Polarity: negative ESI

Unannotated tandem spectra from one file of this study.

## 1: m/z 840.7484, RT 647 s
734.787, 100.

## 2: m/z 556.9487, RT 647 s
286.966, 100; 310.928, 100; 368.978, 100; 376.892, 100; 392.925, 100; 352.930, 67; 246.967, 33; 294.901, 33; 100.982, 29; 143.004, 29; 330.996, 29.

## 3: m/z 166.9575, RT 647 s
82.971, 100; 59.983, 61; 60.992, 34; 120.934, 9; 60.014, 4; 107.044, 4.

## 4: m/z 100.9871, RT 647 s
60.992, 100; 56.997, 66.

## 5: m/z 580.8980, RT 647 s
400.863, 100; 392.931, 82; 416.888, 51; 474.944, 29; 334.888, 17; 61.984, 14; 141.013, 14; 310.926, 14; 352.930, 7; 376.906, 7.

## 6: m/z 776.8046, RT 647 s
612.828, 100; 694.797, 67; 776.813, 67; 546.801, 33; 481.109, 29.

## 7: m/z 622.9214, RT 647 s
458.898, 100; 376.879, 50; 376.903, 50; 540.893, 24; 523.166, 21.

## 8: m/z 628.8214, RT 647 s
546.825, 100; 400.867, 40; 440.837, 20; 506.808, 20; 546.792, 20; 141.014, 17; 605.163, 17.

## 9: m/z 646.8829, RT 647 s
482.852, 100; 482.898, 67; 482.840, 33; 143.039, 29; 540.823, 29.

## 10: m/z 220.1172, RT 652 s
59.012, 100.

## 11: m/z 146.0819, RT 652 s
61.985, 100; 41.998, 7.

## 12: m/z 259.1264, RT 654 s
94.977, 100; 199.163, 89; 130.087, 84; 59.012, 75; 128.031, 48; 76.966, 27; 57.033, 10; 41.995, 5; 73.024, 5; 154.995, 5; 169.062, 5; 45.992, 4; 109.070, 4; 137.065, 4; 161.097, 4; 187.102, 4; 205.099, 4; 244.894, 4.
